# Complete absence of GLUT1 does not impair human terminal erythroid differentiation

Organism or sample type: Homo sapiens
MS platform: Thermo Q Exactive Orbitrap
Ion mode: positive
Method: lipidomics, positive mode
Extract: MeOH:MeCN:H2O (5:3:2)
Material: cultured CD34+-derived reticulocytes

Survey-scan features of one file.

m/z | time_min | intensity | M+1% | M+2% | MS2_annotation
828.5491 | 2.88 | 9.2e5 | - | - |
714.5046 | 2.88 | 7.6e5 | 43 | - | C39H73NO8P+
764.5553 | 2.88 | 7.5e5 | - | - |
754.5339 | 2.88 | 6.3e5 | - | - |
798.6054 | 2.88 | 5.1e5 | - | - |
1250.8248 | 2.88 | 4.9e5 | - | - |
829.6209 | 2.88 | 4.1e5 | - | - |
786.5030 | 2.88 | 3.8e5 | - | - |
844.5235 | 2.88 | 3.6e5 | - | - |
1209.7975 | 2.88 | 3.1e5 | - | - |
782.5665 | 2.90 | 2.9e8 | 49 | - |
840.6194 | 2.90 | 3.9e7 | 53 | - |
804.5484 | 2.90 | 6.8e6 | 49 | - |
820.5221 | 2.90 | 2.4e6 | 42 | - | C42H81KNNaO8P+
1210.8087 | 2.90 | 2.2e6 | 79 | - |
717.5882 | 2.90 | 1.8e6 | - | - | C40H81N2O6P [M+H]+
1226.8049 | 2.90 | 2.9e5 | 98 | - |
758.5670 | 2.92 | 1.7e8 | 47 | - |
816.6194 | 2.92 | 1.5e7 | 50 | - |
754.5718 | 2.92 | 1.6e6 | 41 | - |
720.5513 | 2.92 | 1.3e6 | - | - |
858.5976 | 2.92 | 1.0e6 | 53 | - | PC 42:8, C50H84NO8P [M+H]+
797.5255 | 2.92 | 5.6e5 | - | - |
762.5992 | 2.92 | 4.4e5 | - | - |
752.5203 | 2.92 | 3.1e5 | - | - |
808.5819 | 2.94 | 3.2e7 | 51 | - |
740.5203 | 2.94 | 2.8e7 | 48 | 23 |
746.5672 | 2.94 | 8.7e6 | 45 | 10 |
866.6342 | 2.94 | 4.2e6 | 48 | - |
790.5355 | 2.94 | 3.3e6 | 52 | - |
762.5028 | 2.94 | 8.6e5 | - | - |
722.5105 | 2.94 | 6.4e5 | - | - |
599.5018 | 2.94 | 6.1e5 | - | - |
690.5045 | 2.94 | 6.1e5 | - | - |
716.5562 | 2.94 | 5.8e5 | 42 | - |
820.5808 | 2.94 | 4.0e5 | 53 | - |
1208.7942 | 2.94 | 3.9e5 | - | - |
784.5800 | 2.97 | 8.1e7 | 48 | - |
766.5357 | 2.97 | 1.9e7 | 49 | - |
796.5818 | 2.97 | 1.4e7 | 51 | 23 |
842.6328 | 2.97 | 1.1e7 | 53 | 15 |
766.5719 | 2.97 | 5.6e6 | 49 | - |
716.5207 | 2.97 | 3.4e6 | - | - |
834.5970 | 2.97 | 3.0e6 | 52 | - | PC 40:6, C48H84NO8P [M+H]+
854.6345 | 2.97 | 2.0e6 | - | - |
748.5258 | 2.97 | 1.2e6 | 52 | - |
780.5874 | 2.97 | 8.8e5 | - | - |
824.6245 | 2.97 | 7.6e5 | 46 | - |
830.6345 | 2.97 | 7.0e5 | 53 | - |
816.5533 | 2.97 | 4.8e5 | - | - |
892.6477 | 2.97 | 4.8e5 | 58 | - |
743.6048 | 2.97 | 2.8e5 | - | - |
768.5873 | 2.99 | 4.8e7 | 49 | 27 |
536.1640 | 2.99 | 3.8e7 | - | - |
734.5672 | 2.99 | 1.2e7 | 44 | - |
369.3505 | 2.99 | 8.1e6 | 30 | 4 |
792.5874 | 2.99 | 7.8e6 | 54 | - | PC O-38:6, C46H82NO7P [M+H]+
772.5824 | 2.99 | 5.9e6 | 48 | - |
731.6041 | 2.99 | 5.8e6 | 46 | 10 |
826.6403 | 2.99 | 5.2e6 | 50 | 24 |
539.1617 | 2.99 | 4.2e6 | 32 | - |
742.5722 | 2.99 | 3.4e6 | 49 | - |
718.5723 | 2.99 | 2.7e6 | 46 | - | PC O-32:1, C40H80NO7P [M+H]+
790.5703 | 2.99 | 1.3e6 | 49 | - |
860.6132 | 2.99 | 1.0e6 | 46 | - |
819.6061 | 2.99 | 9.1e5 | - | - |
850.6401 | 2.99 | 8.7e5 | 60 | - |
730.5715 | 2.99 | 8.3e5 | - | - |
822.5956 | 2.99 | 5.7e5 | 54 | - | C47H85NO8P+
756.5871 | 2.99 | 5.7e5 | 52 | - |
756.5491 | 2.99 | 5.0e5 | - | - | PC 34:3, C42H78NO8P [M+H]+
876.6548 | 2.99 | 2.8e5 | - | - |
760.5827 | 3.01 | 2.3e8 | 47 | 13 | C42H82NO8P [M+H]+
794.6028 | 3.01 | 5.8e7 | 52 | - |
818.6353 | 3.01 | 2.1e7 | 47 | - |
744.5879 | 3.01 | 8.4e6 | 44 | - |
724.5254 | 3.01 | 6.7e6 | 48 | 20 |
852.6558 | 3.01 | 5.8e6 | 52 | - |
792.5502 | 3.01 | 2.3e6 | 50 | - |
184.0729 | 3.01 | 2.0e6 | - | - |
754.5364 | 3.01 | 1.4e6 | 45 | - |
816.5852 | 3.01 | 1.2e6 | 57 | - |
1192.7986 | 3.01 | 7.8e5 | 84 | - |
799.5426 | 3.01 | 7.2e5 | 31 | - |
856.6473 | 3.01 | 3.7e5 | 37 | - |
810.5979 | 3.03 | 1.3e8 | 51 | 17 | PC 38:4, C46H84NO8P [M+H]+
786.5982 | 3.03 | 5.1e7 | 50 | - |
1194.8147 | 3.03 | 4.3e7 | 80 | 34 |
868.6509 | 3.03 | 1.5e7 | 56 | 15 |
750.5412 | 3.03 | 1.0e7 | 51 | - |
844.6511 | 3.03 | 5.5e6 | 52 | - |
832.5810 | 3.03 | 3.0e6 | 52 | - |
836.6133 | 3.03 | 2.8e6 | 50 | - |
718.5364 | 3.03 | 2.3e6 | - | - |
732.5873 | 3.03 | 2.1e6 | 44 | - | PC O-33:1, C41H82NO7P [M+H]+
757.6201 | 3.03 | 1.7e6 | - | - | SM 38:2;O2, C43H85N2O6P [M+H]+
821.6208 | 3.03 | 1.1e6 | - | - |
848.5541 | 3.03 | 8.4e5 | 53 | - |
783.6363 | 3.03 | 5.5e5 | 79 | - |
700.5259 | 3.03 | 5.3e5 | - | - |
